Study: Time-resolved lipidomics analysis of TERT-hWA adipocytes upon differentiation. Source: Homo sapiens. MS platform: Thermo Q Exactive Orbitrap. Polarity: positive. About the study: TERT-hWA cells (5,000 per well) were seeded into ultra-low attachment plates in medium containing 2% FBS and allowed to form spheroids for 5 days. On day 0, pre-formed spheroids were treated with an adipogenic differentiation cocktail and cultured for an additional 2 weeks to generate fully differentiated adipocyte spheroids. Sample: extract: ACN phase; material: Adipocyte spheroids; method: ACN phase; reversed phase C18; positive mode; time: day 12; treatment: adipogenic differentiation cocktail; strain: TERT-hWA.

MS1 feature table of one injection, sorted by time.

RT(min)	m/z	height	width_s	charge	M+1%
12.23	747.512	6.2e4	13	-	-
12.23	778.575	6.1e4	13	-	-
12.23	814.496	5.6e4	11	-	-
12.23	359.254	5.0e4	121	-	-
12.23	766.575	4.7e4	32	-	-
12.23	258.207	4.6e4	308	-	-
12.23	455.314	4.5e4	86	-	-
12.23	388.255	4.3e4	99	-	-
12.23	360.311	3.9e4	73	-	-
12.23	327.382	3.8e4	11	-	-
12.28	724.490	1.2e5	11	-	-
12.28	773.626	6.1e4	38	-	-
12.28	462.147	4.9e4	169	-	-
12.28	325.200	4.2e4	94	-	-
12.28	513.372	4.1e4	52	-	-
12.28	375.067	3.8e4	97	-	-
12.28	346.032	3.5e4	16	-	-
12.32	641.513	1.4e5	16	-	-
12.32	747.170	1.0e5	16	-	-
12.32	253.216	4.1e4	97	-	-
12.32	297.131	3.7e4	54	-	-
12.32	297.169	3.6e4	24	-	-
12.36	636.558	1.1e5	13	-	-
12.36	377.327	3.9e4	22	-	-
12.36	408.311	3.9e4	27	-	-
12.36	320.244	3.9e4	94	-	-
12.41	772.622	1.1e5	46	-	-
12.41	271.190	3.6e4	65	-	-
12.46	273.139	3.7e4	62	-	-
12.50	322.296	4.1e4	49	-	-
12.50	820.779	3.8e4	16	-	-
12.55	312.253	4.3e4	132	-	-
12.55	768.589	3.7e4	25	-	-
12.55	635.880	3.6e4	41	-	-
12.55	257.100	3.6e4	30	-	-
12.55	285.243	3.3e4	19	-	-
12.55	427.246	3.3e4	19	-	-
12.59	770.570	8.7e4	16	-	-
12.59	342.301	3.7e4	49	-	-
12.64	652.552	6.7e4	11	-	-
12.64	468.816	3.9e4	78	-	-
12.68	814.633	1.6e5	49	1	62
12.68	785.654	1.3e5	60	1	51
12.68	283.176	3.2e4	30	-	-
12.73	720.591	8.6e4	41	1	41
12.73	316.212	5.6e4	957	-	-
12.73	693.838	3.3e4	14	-	-
12.77	406.330	4.0e4	46	-	-
12.77	397.184	3.8e4	33	-	-
12.82	610.541	8.7e4	14	-	-
12.82	626.537	3.9e4	14	-	-
12.82	332.006	3.4e4	27	-	-
12.87	631.492	4.0e4	11	-	-
12.87	383.169	3.5e4	30	-	-
12.91	768.553	4.7e4	11	-	-
12.96	488.504	6.8e4	22	-	-
12.96	407.283	3.6e4	22	-	-
12.96	366.264	3.4e4	16	-	-
13.00	408.311	3.9e4	19	-	-
13.05	810.600	1.0e5	38	-	-
13.05	494.830	7.6e4	316	-	-
13.05	326.269	3.9e4	65	-	-
13.05	328.248	3.6e4	19	-	-
13.09	604.790	4.0e4	52	-	-
13.14	419.352	1.3e5	16	-	-
13.14	590.552	7.5e4	13	-	-
13.14	759.639	6.5e4	30	-	-
13.14	492.442	6.0e4	13	-	-
13.14	630.806	4.9e4	222	-	-
13.14	276.879	4.6e4	67	-	-
13.14	330.170	4.4e4	54	-	-
13.14	421.889	3.7e4	22	-	-
13.14	402.825	3.6e4	44	-	-
13.18	943.737	9.4e4	27	1	73
13.18	763.604	5.1e4	38	-	-
13.18	548.470	5.1e4	13	-	-
13.18	393.288	4.0e4	29	-	-
13.18	420.969	3.8e4	27	-	-
13.18	335.175	3.8e4	54	-	-
13.18	536.804	3.6e4	65	-	-
13.23	431.239	4.9e4	102	-	-
13.23	258.170	4.6e4	592	-	-
13.23	765.579	4.4e4	19	-	-
13.23	296.207	3.5e4	27	-	-
13.27	754.576	1.1e5	16	-	-
13.27	786.254	1.0e5	11	-	-
13.27	377.327	4.4e4	99	-	-
13.27	820.779	4.1e4	64	-	-
13.27	284.186	4.0e4	86	-	-
13.32	756.590	5.9e4	13	-	-
13.32	601.472	3.4e4	38	-	-
13.36	286.274	3.7e4	35	-	-
13.41	799.670	6.8e4	51	-	-
13.41	698.793	3.7e4	97	-	-
13.45	344.207	3.7e4	29	-	-
13.49	652.672	1.3e5	16	1	44
13.49	639.660	5.4e4	13	-	-
13.49	327.382	3.7e4	21	-	-
13.49	480.159	3.7e4	21	-	-
13.54	596.610	1.0e5	19	-	-
